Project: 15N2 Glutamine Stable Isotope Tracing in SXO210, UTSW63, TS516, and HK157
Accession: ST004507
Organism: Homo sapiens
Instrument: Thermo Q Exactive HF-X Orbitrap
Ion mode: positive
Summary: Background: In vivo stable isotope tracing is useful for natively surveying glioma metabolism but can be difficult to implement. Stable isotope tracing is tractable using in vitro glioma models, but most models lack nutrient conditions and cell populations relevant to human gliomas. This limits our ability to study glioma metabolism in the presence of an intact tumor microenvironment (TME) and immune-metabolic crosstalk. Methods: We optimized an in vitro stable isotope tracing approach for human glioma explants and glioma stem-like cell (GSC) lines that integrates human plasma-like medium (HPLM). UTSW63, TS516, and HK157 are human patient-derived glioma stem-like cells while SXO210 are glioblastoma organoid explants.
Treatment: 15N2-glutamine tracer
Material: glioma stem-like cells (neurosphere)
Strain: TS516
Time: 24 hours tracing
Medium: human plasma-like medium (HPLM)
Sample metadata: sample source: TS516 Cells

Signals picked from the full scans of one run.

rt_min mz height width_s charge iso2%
3.23 182.190 3.3e4 11 - -
3.23 256.132 3.2e4 22 - -
3.23 706.590 2.9e4 9 - -
3.25 122.081 4.4e5 67 - -
3.25 237.195 3.2e4 23 - -
3.25 782.600 3.2e4 13 - -
3.25 98.060 3.2e4 51 - -
3.27 202.216 3.5e4 7 - -
3.27 206.066 3.0e4 81 - -
3.31 89.115 2.9e4 40 - -
3.33 193.133 3.2e4 55 - -
3.33 227.127 2.8e4 28 - -
3.35 304.203 3.3e4 14 - -
3.35 173.078 3.0e4 50 - -
3.37 73.039 4.4e4 54 - -
3.39 297.153 6.3e4 34 - -
3.39 310.200 4.8e4 75 - -
3.39 113.059 3.1e4 11 - -
3.39 482.234 3.0e4 16 - -
3.40 122.096 1.8e5 65 - -
3.40 128.070 4.3e4 19 - -
3.42 164.091 5.3e5 25 - -
3.42 285.130 3.1e4 23 - -
3.44 146.081 2.1e5 21 - -
3.44 368.062 4.5e4 42 - -
3.44 252.108 3.9e4 44 - -
3.44 284.989 2.9e4 21 - -
3.46 245.137 4.2e4 20 - -
3.46 383.216 2.8e4 28 - -
3.48 114.055 4.8e4 39 - -
3.48 105.070 2.8e4 32 - -
3.50 162.075 4.4e4 34 - -
3.52 781.552 2.9e4 39 - -
3.54 207.158 3.9e4 30 - -
3.56 85.076 1.1e5 26 - -
3.56 273.973 1.0e5 103 - -
3.56 194.117 8.7e4 60 - -
3.56 144.065 7.3e4 33 - -
3.56 631.563 3.5e4 16 - -
3.56 209.153 2.9e4 39 - -
3.56 285.093 2.8e4 16 - -
3.58 142.116 8.4e4 49 - -
3.58 178.986 2.8e4 27 - -
3.60 116.143 7.1e4 84 - -
3.60 304.289 3.8e4 8 - -
3.62 145.097 4.6e4 37 - -
3.62 266.172 4.1e4 34 - -
3.64 171.149 5.1e5 11 - -
3.64 139.914 1.7e5 35 - -
3.64 523.243 5.2e4 37 - -
3.64 304.310 4.8e4 26 - -
3.64 172.096 4.6e4 20 - -
3.64 156.138 4.2e4 22 - -
3.64 385.152 3.3e4 23 - -
3.64 262.936 2.8e4 22 - -
3.66 131.081 2.4e5 110 - -
3.66 184.132 9.4e4 12 - -
3.66 197.967 4.7e4 22 - -
3.66 240.099 3.9e4 13 - -
3.66 213.941 3.5e4 42 - -
3.68 197.091 3.3e4 15 - -
3.68 258.278 2.8e4 55 - -
3.70 257.099 1.7e5 14 - -
3.70 217.106 1.1e5 12 - -
3.70 273.072 7.2e4 15 - -
3.70 224.125 6.8e4 14 - -
3.70 113.115 4.6e4 13 - -
3.70 173.080 4.1e4 8 - -
3.70 421.172 3.3e4 29 - -
3.72 245.112 2.6e5 21 1 -
3.72 202.143 6.3e4 16 - -
3.72 114.892 5.2e4 27 - -
3.72 127.061 4.4e4 68 - -
3.72 705.587 3.2e4 23 - -
3.72 318.299 2.9e4 9 - -
3.74 400.208 3.9e4 25 - -
3.74 628.379 2.9e4 16 - -
3.76 153.063 3.0e5 28 - -
3.76 326.231 4.8e4 21 - -
3.76 289.946 4.7e4 32 - -
3.76 628.535 4.6e4 11 - -
3.76 72.044 3.4e4 32 - -
3.76 809.583 3.4e4 27 - -
3.76 111.044 3.1e4 33 - -
3.78 125.071 6.8e4 21 - -
3.78 118.068 3.0e4 30 - -
3.78 194.153 2.8e4 9 - -
3.80 362.252 5.2e4 21 - -
3.81 148.096 1.1e5 12 - -
3.81 384.234 5.4e4 21 - -
3.81 355.150 3.9e4 8 - -
3.81 213.123 3.2e4 15 - -
3.81 131.117 3.1e4 27 - -
3.83 339.176 5.6e4 8 - -
3.83 251.991 3.3e4 69 - -
3.83 130.050 2.9e4 55 - -
3.85 430.387 2.9e4 25 - -
3.87 171.149 5.2e5 8 - -
3.87 137.045 9.2e4 26 - -
3.87 430.278 2.9e4 12 - -
